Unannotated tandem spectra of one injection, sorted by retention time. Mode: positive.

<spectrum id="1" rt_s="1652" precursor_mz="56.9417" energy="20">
<MZ>40.2653</MZ>
<abundance>100</abundance>
</spectrum>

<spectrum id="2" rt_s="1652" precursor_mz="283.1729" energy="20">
<MZ>212.1953 210.2184 97.0974 93.0675 73.0279 72.3973 69.0691 68.6387 57.0699 55.0776 55.0660 45.0327 44.0562 43.0538</MZ>
<abundance>20 44 56 56 63 9 100 9 43 40 41 64 11 50</abundance>
</spectrum>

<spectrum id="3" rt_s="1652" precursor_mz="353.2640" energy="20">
<MZ>314.2907 300.7585 291.9208 272.2482 216.9459 147.0740 118.0706 108.0537 98.9667 55.0145 53.0377</MZ>
<abundance>32 32 39 32 36 32 100 32 32 32 100</abundance>
</spectrum>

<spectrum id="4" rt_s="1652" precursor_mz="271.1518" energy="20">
<MZ>254.2448 168.9434 132.9017 88.9517 83.9053</MZ>
<abundance>69 100 25 17 17</abundance>
</spectrum>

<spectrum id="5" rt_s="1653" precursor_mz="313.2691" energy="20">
<MZ>268.7687 211.0006 204.8818 141.1257 109.9803 67.0518 46.0635 45.0322</MZ>
<abundance>17 17 43 87 17 100 39 83</abundance>
</spectrum>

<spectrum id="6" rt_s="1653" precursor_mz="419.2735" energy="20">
<MZ>419.2721 391.8819 299.1384 234.2756 208.1338 189.8645</MZ>
<abundance>100 14 38 14 14 14</abundance>
</spectrum>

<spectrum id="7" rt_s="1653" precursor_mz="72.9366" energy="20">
<MZ>55.9369 40.9142</MZ>
<abundance>100 33</abundance>
</spectrum>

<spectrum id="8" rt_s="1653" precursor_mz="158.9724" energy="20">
<MZ>148.5243 129.3303 120.6166 86.3970 81.2885 70.1918 56.9552 55.9357 49.1999</MZ>
<abundance>18 18 18 18 18 18 60 100 18</abundance>
</spectrum>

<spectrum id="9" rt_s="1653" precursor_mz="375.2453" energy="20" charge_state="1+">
<MZ>375.2448 372.1250 341.9202 332.1531 313.2693 296.2124 271.7971 266.8454 214.8241 83.9399 69.9247</MZ>
<abundance>100 5 5 5 17 11 5 15 23 5 5</abundance>
</spectrum>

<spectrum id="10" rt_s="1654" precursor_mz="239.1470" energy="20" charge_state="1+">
<MZ>161.0504 136.1677 133.9047 111.1206 45.0324</MZ>
<abundance>19 5 17 5 100</abundance>
</spectrum>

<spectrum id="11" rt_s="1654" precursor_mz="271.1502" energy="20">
<MZ>256.1603 248.2630 242.2478 234.1986 212.2350 183.1464 176.9897 169.9240 109.9290 93.8741 45.9162 45.0341</MZ>
<abundance>18 18 90 18 50 18 64 88 100 18 18 84</abundance>
</spectrum>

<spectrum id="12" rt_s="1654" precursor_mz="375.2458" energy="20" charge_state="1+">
<MZ>375.2473 316.1581 299.9957 293.9557 261.2207 217.2562 188.9387 162.8423 95.0843 76.0696 67.9736</MZ>
<abundance>100 12 3 3 9 3 3 3 19 3 3</abundance>
</spectrum>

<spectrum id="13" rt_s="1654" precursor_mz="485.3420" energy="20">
<MZ>387.8411 371.4092 364.2468 359.1914 319.3892 316.3436 291.2295 271.1497 253.1385 89.0600 73.0256 71.0836 61.0404 50.9797</MZ>
<abundance>45 26 30 16 18 16 35 50 43 100 32 68 39 12</abundance>
</spectrum>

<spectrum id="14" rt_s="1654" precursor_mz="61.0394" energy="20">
<MZ>51.4961 48.1560</MZ>
<abundance>100 100</abundance>
</spectrum>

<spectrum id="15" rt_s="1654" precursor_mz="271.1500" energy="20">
<MZ>254.2422 200.8430 150.9328 72.9375 59.0494 46.0079 45.0348</MZ>
<abundance>43 14 45 62 80 14 100</abundance>
</spectrum>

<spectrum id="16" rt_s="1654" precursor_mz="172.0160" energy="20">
<MZ>149.9547 124.0096 102.0454 55.9347 44.0484 42.0276</MZ>
<abundance>17 17 90 100 85 17</abundance>
</spectrum>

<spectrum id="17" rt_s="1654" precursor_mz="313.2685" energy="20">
<MZ>252.9781 211.2381 206.9360 188.4379 168.3761 164.7614 107.6277 57.8014 53.5336 51.8542</MZ>
<abundance>100 45 45 45 45 45 45 45 45 45</abundance>
</spectrum>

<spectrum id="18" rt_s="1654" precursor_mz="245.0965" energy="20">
<MZ>245.0931 177.1512 143.5764 129.7453 118.0105 117.7307 57.4029 41.8769</MZ>
<abundance>100 26 26 26 26 26 29 26</abundance>
</spectrum>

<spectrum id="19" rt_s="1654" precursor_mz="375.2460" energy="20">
<MZ>375.2465 315.7693 313.8786 312.3322 310.1832 253.2306 249.1064 233.1900 229.2794 175.9961 86.1020 83.8967 41.0389</MZ>
<abundance>100 3 13 3 3 3 9 14 3 10 18 3 15</abundance>
</spectrum>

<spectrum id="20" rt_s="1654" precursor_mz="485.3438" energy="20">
<MZ>471.6984 471.0194 380.9818 372.8773 359.2053 346.8352 331.3115 276.3454 151.1736 121.0762 58.0727 45.0331</MZ>
<abundance>15 15 15 15 40 100 15 15 15 15 68 67</abundance>
</spectrum>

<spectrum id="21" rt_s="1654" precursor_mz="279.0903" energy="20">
<MZ>279.0909 201.0454 176.9815 174.0315 160.9878 158.9720 142.9764 119.0837 118.9415 117.9367 72.9362 56.9399 55.9346 55.0518</MZ>
<abundance>100 72 54 57 51 93 51 65 66 57 51 76 79 96</abundance>
</spectrum>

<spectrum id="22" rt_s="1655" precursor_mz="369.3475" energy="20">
<MZ>331.0026 303.9341 265.3091 89.0572 61.0393 59.0328 57.0694 45.0341 43.0545 43.0168</MZ>
<abundance>8 8 8 73 39 40 82 44 100 55</abundance>
</spectrum>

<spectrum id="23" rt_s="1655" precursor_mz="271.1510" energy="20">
<MZ>215.0979 198.7812 174.1869 57.0690</MZ>
<abundance>24 24 24 100</abundance>
</spectrum>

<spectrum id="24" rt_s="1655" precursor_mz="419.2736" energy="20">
<MZ>419.2733 359.2047 347.2213 328.8871 312.9207 288.9782 250.9123 221.2218 183.9939 180.1089 103.0179 62.0024</MZ>
<abundance>100 74 16 16 77 16 39 16 16 18 16 16</abundance>
</spectrum>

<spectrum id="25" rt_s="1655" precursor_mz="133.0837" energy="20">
<MZ>109.0083 93.0172 88.1029 60.9858 55.0529 47.9229</MZ>
<abundance>14 14 14 72 100 14</abundance>
</spectrum>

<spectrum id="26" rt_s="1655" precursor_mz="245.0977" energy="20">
<MZ>205.0405 101.9535 42.0328</MZ>
<abundance>92 25 100</abundance>
</spectrum>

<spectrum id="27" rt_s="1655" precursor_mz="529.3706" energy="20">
<MZ>520.4155 471.8718 441.3121 434.9784 431.1646 337.0348 322.6886 317.9398 121.0628</MZ>
<abundance>18 51 100 18 18 18 18 90 61</abundance>
</spectrum>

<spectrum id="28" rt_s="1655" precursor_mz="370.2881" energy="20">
<MZ>329.3179 239.9582 232.8227 165.1028 165.0881 164.9834 155.0946 125.1308 114.8426 91.0522 80.9457 58.0720 46.0364 45.0336</MZ>
<abundance>40 60 61 55 44 16 11 38 11 41 52 49 35 100</abundance>
</spectrum>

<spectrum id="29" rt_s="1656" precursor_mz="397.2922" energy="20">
<MZ>381.6509 357.9637 356.7218 271.1423 209.1097 175.9066 121.0645 61.0390 58.0756 55.9339 50.9886 45.0326 43.0545</MZ>
<abundance>6 6 6 22 22 6 26 46 33 24 6 100 24</abundance>
</spectrum>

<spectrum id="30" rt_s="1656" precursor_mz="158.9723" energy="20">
<MZ>142.2198 131.7437 107.5152 103.9417 100.4435 76.5969 56.9422</MZ>
<abundance>9 9 9 33 9 9 100</abundance>
</spectrum>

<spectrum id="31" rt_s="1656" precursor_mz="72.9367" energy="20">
<MZ>55.9341</MZ>
<abundance>100</abundance>
</spectrum>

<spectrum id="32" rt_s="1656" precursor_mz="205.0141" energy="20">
<MZ>103.0387 78.7969 69.8341 44.8742</MZ>
<abundance>100 100 100 100</abundance>
</spectrum>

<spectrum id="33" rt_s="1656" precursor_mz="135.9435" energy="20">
<MZ>102.3252 101.9614 80.8216 68.9806 64.7676 56.9646</MZ>
<abundance>16 16 16 100 16 69</abundance>
</spectrum>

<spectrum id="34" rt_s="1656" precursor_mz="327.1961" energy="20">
<MZ>321.6617 318.3720 268.0201 243.2710 208.9192 174.0310 166.9333 149.9263 145.9183 125.9741 119.1298 109.0983 57.0712 45.0340</MZ>
<abundance>13 13 71 13 37 51 34 46 29 13 13 78 43 100</abundance>
</spectrum>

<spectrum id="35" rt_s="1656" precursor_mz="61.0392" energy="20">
<MZ>55.4268</MZ>
<abundance>100</abundance>
</spectrum>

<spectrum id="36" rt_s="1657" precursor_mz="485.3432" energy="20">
<MZ>485.3396 402.7654 395.9375 394.9089 375.8215 359.1996 356.8696 332.7549 291.2320 273.0010 182.9125 177.1136 71.0859 45.0395</MZ>
<abundance>47 16 64 73 35 53 100 16 69 60 16 55 75 89</abundance>
</spectrum>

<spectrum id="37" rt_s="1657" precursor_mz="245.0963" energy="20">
<MZ>194.9705 167.9562 163.7944 133.0987 92.8991 72.0793 71.0835 69.0693 57.0700 55.0531 50.9191</MZ>
<abundance>12 12 12 54 54 24 72 60 100 38 12</abundance>
</spectrum>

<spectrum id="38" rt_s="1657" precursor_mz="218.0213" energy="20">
<MZ>114.9842 69.3568 59.4883 59.1063 45.0342 42.3307 42.0479</MZ>
<abundance>100 19 26 19 89 19 19</abundance>
</spectrum>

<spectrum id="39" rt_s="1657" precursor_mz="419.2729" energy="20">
<MZ>419.2752 392.8590 313.0548 292.9703 248.8301 238.1211 231.8597 228.8468 220.8873 199.2025 179.0155 134.9139 54.9854 51.9992</MZ>
<abundance>100 43 13 13 49 13 66 65 63 13 49 79 13 13</abundance>
</spectrum>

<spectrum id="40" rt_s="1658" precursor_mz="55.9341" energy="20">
<MZ>55.9337 51.2201</MZ>
<abundance>100 22</abundance>
</spectrum>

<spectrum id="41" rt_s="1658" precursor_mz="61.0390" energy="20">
<MZ>43.9838</MZ>
<abundance>100</abundance>
</spectrum>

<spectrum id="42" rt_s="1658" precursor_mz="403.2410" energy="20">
<MZ>403.2426 387.2658 308.1526 285.9643 193.8588 82.9292 80.0800</MZ>
<abundance>100 6 19 6 32 6 6</abundance>
</spectrum>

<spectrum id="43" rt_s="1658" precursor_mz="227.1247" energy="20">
<MZ>144.0966 81.0703 53.0389 46.0356 45.0344 41.0377</MZ>
<abundance>6 22 34 24 100 16</abundance>
</spectrum>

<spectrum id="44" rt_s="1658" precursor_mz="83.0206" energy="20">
<MZ>75.2834 68.8577 59.4670 43.7027</MZ>
<abundance>100 100 100 100</abundance>
</spectrum>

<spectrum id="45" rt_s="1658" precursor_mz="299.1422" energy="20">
<MZ>282.0627 255.2511 229.9516 196.0188 180.7930 150.0125 149.9063 146.9655 138.9625 118.9652 89.0626 55.0530 53.0370</MZ>
<abundance>18 51 100 31 18 18 75 96 53 18 88 18 78</abundance>
</spectrum>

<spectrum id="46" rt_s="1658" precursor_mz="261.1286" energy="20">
<MZ>261.1268 246.0515 185.0695 177.8763 159.9669 156.9847 145.8756 142.9776 82.9721 59.9393 51.9394</MZ>
<abundance>98 7 20 100 28 36 7 25 7 22 44</abundance>
</spectrum>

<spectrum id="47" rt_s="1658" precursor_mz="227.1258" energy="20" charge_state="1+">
<MZ>203.3275 165.0379 94.0573 70.6243 51.2865</MZ>
<abundance>24 24 100 24 24</abundance>
</spectrum>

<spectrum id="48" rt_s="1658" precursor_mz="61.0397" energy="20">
<MZ>43.9830</MZ>
<abundance>100</abundance>
</spectrum>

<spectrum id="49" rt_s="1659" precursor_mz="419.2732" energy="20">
<MZ>419.2735 407.3680 358.9246 358.8120 326.0047 325.1552 285.9087 263.1146 114.0389 59.9236</MZ>
<abundance>76 16 93 64 20 16 100 16 16 16</abundance>
</spectrum>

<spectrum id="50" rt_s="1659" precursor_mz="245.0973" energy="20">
<MZ>230.0845 210.8775 175.1117 89.0851 71.0863 46.9766</MZ>
<abundance>20 64 96 20 100 20</abundance>
</spectrum>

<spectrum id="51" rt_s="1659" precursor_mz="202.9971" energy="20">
<MZ>188.9085 156.0512 144.9925 72.8823 66.0796 56.9409 51.9390 44.0724 43.0444</MZ>
<abundance>14 14 100 14 14 41 67 14 14</abundance>
</spectrum>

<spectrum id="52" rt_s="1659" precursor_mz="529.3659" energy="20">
<MZ>516.8362 436.9474 421.2165 415.8117 212.9961 210.7997 71.0846 45.0322</MZ>
<abundance>18 18 18 37 18 18 96 100</abundance>
</spectrum>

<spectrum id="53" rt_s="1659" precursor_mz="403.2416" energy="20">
<MZ>403.2425 399.4194 374.6396 277.9789 276.5179 150.2628 116.2347 67.5842 66.7790 55.5017 52.5424</MZ>
<abundance>100 9 9 31 9 9 9 9 9 9 9</abundance>
</spectrum>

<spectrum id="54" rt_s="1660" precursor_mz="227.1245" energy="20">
<MZ>167.9562 138.5402 108.0504 83.8593 66.3968 42.2398</MZ>
<abundance>100 100 100 100 100 100</abundance>
</spectrum>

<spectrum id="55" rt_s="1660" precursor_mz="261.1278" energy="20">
<MZ>261.1258 233.7370 229.1129 212.0567 193.0789 90.8981 45.0331 40.9606</MZ>
<abundance>100 10 10 10 10 10 56 17</abundance>
</spectrum>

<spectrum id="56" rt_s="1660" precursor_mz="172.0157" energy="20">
<MZ>161.0362 156.2359 145.2347 49.8614 41.0401 40.5611</MZ>
<abundance>70 18 18 18 100 18</abundance>
</spectrum>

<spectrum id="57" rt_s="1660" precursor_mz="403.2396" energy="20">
<MZ>403.2419 278.8908 276.7688 232.2592 231.2686 132.9915 119.0337 72.1021 64.0914</MZ>
<abundance>100 12 12 12 12 12 12 12 12</abundance>
</spectrum>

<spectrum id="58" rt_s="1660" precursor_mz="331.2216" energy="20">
<MZ>331.2219 255.0218 235.0267 229.9844 211.0737 208.9574 206.8862 150.9333 139.9311 135.9069 103.9693 57.0709 55.0518 42.9661</MZ>
<abundance>100 24 28 9 9 25 33 13 9 42 9 22 9 9</abundance>
</spectrum>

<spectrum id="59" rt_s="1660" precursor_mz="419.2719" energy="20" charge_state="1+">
<MZ>419.2713 390.9273 388.8325 333.1646 292.9296 288.1959 259.1879 201.9940 179.8390 155.9766</MZ>
<abundance>92 18 18 74 68 18 18 100 18 18</abundance>
</spectrum>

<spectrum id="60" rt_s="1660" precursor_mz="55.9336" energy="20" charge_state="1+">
<MZ>55.9431 55.9313</MZ>
<abundance>100 94</abundance>
</spectrum>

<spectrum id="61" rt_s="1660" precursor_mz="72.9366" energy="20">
<MZ>60.2184 58.0023 46.5060 45.0660</MZ>
<abundance>100 100 100 100</abundance>
</spectrum>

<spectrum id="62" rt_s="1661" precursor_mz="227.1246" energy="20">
<MZ>225.1099 178.0748 121.0677 71.8901 66.0489 55.0542</MZ>
<abundance>20 100 72 20 20 43</abundance>
</spectrum>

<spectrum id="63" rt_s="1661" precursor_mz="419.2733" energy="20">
<MZ>419.2732 354.8700 334.6557 333.8970 266.8192 128.8949 125.9212</MZ>
<abundance>100 21 13 13 13 63 13</abundance>
</spectrum>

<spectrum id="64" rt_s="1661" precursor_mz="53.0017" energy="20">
<MZ>53.0014</MZ>
<abundance>100</abundance>
</spectrum>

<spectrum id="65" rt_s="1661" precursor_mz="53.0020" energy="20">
<MZ>50.2751 46.9702</MZ>
<abundance>100 100</abundance>
</spectrum>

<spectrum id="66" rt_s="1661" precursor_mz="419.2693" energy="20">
<MZ>419.2702 368.6766 280.8679 254.8794 239.1506 224.9092</MZ>
<abundance>66 15 54 100 15 51</abundance>
</spectrum>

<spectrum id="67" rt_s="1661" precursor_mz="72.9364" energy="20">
<MZ>69.3463 62.8468 55.9333 52.1081 50.5496 44.5589 43.0535 40.8599</MZ>
<abundance>9 9 100 9 9 9 55 9</abundance>
</spectrum>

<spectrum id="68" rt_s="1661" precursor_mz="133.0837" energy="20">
<MZ>118.0651 104.7593 90.9475 63.4914 56.6150 41.4751</MZ>
<abundance>21 21 100 21 21 21</abundance>
</spectrum>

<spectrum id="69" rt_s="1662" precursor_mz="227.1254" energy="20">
<MZ>151.0355 126.0537 80.8809 67.0531</MZ>
<abundance>30 87 14 100</abundance>
</spectrum>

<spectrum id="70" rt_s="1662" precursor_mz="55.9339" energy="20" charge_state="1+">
<MZ>55.9338 48.6459</MZ>
<abundance>100 26</abundance>
</spectrum>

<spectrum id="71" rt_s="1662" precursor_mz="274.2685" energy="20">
<MZ>274.2668 213.0006 114.9853 94.0142 88.0645 82.0271 59.0170 42.0329</MZ>
<abundance>85 77 69 17 17 17 17 100</abundance>
</spectrum>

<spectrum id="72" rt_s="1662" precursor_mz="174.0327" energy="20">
<MZ>113.0742 105.3360 57.9640</MZ>
<abundance>100 100 100</abundance>
</spectrum>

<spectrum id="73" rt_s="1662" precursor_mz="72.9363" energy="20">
<MZ>71.0808 55.9346 46.9831 41.6189</MZ>
<abundance>29 100 29 29</abundance>
</spectrum>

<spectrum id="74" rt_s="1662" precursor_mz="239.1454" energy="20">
<MZ>227.7588 185.8105 177.9866 150.0433 144.9545 120.0235 89.9388 45.0336</MZ>
<abundance>7 7 41 7 23 7 34 100</abundance>
</spectrum>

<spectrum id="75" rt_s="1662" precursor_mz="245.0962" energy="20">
<MZ>245.0983 80.0688 58.0679 57.0684</MZ>
<abundance>32 10 36 100</abundance>
</spectrum>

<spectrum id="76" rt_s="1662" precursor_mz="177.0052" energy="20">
<MZ>147.3295 122.0813 120.1889 107.4761 106.6305 66.0208 50.6089 43.3605</MZ>
<abundance>100 100 100 100 100 100 100 100</abundance>
</spectrum>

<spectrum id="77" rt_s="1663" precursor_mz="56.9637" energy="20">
<MZ>56.9634 56.9404</MZ>
<abundance>100 64</abundance>
</spectrum>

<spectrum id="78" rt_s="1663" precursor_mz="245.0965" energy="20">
<MZ>227.9459 226.2481 207.8889 161.1297 149.0899 111.1338 95.0319 84.9603 58.0633 57.0679 54.0500 51.9618 43.0556</MZ>
<abundance>64 100 16 67 16 16 16 33 67 87 16 16 93</abundance>
</spectrum>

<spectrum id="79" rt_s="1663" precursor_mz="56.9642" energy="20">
<MZ>52.9099</MZ>
<abundance>100</abundance>
</spectrum>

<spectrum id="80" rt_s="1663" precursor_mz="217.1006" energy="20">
<MZ>172.0508 158.9721 143.0024 142.8616 136.1768 131.8322 89.0139 70.9587 56.9418</MZ>
<abundance>40 29 24 9 9 11 9 56 100</abundance>
</spectrum>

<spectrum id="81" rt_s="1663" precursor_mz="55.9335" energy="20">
<MZ>55.9337 53.7546 50.2450 47.4258 47.1492</MZ>
<abundance>100 9 9 9 9</abundance>
</spectrum>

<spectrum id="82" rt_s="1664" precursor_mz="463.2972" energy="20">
<MZ>416.0518 370.4109 303.8259 268.7404 242.7736 225.8841 172.9755</MZ>
<abundance>100 100 100 100 100 100 100</abundance>
</spectrum>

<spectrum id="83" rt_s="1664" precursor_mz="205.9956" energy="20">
<MZ>173.1078 131.9170 99.0684 99.0449</MZ>
<abundance>100 100 100 100</abundance>
</spectrum>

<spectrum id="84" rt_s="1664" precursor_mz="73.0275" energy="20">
<MZ>59.3507 55.9348 49.5556 45.0331 41.6544</MZ>
<abundance>6 100 6 30 6</abundance>
</spectrum>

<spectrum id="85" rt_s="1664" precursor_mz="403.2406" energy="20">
<MZ>403.2379 368.6947 283.1299 269.8469 254.8589 208.8214 143.0157 82.9292</MZ>
<abundance>100 15 46 15 15 15 15 15</abundance>
</spectrum>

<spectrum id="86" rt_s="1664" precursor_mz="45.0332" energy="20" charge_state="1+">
<MZ>41.9074</MZ>
<abundance>100</abundance>
</spectrum>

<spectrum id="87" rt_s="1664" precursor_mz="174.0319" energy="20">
<MZ>132.9010 125.0019 60.0867 55.9356 44.9904</MZ>
<abundance>37 100 21 49 81</abundance>
</spectrum>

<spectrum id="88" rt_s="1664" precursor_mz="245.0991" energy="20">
<MZ>178.1316 175.0799 72.9389 71.9590 71.0851 57.0742</MZ>
<abundance>13 52 65 41 62 100</abundance>
</spectrum>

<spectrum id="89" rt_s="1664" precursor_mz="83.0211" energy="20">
<MZ>53.4256 41.4387</MZ>
<abundance>100 100</abundance>
</spectrum>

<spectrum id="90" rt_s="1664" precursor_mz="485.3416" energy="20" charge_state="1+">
<MZ>485.3363 440.1005 354.9606 330.8451 291.2321 232.0341 195.0476 192.9916 165.0887 146.9978 133.0857 71.0835 45.0332</MZ>
<abundance>17 7 7 25 22 7 29 7 17 7 7 29 100</abundance>
</spectrum>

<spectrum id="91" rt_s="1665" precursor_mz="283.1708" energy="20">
<MZ>265.2506 148.1740 93.8467 78.4680 73.0276 71.0849 69.0670 58.6577 57.0698 53.0540 45.0342 43.3191 43.0188 41.0387</MZ>
<abundance>18 6 6 6 54 26 100 9 41 6 86 6 36 36</abundance>
</spectrum>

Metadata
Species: Homo sapiens
Acquired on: Bruker TIMS tof MS
Study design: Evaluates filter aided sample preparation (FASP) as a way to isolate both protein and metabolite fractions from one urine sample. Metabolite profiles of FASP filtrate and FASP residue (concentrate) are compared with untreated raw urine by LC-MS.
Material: urine
Extract: FASP residue (concentrate)
Run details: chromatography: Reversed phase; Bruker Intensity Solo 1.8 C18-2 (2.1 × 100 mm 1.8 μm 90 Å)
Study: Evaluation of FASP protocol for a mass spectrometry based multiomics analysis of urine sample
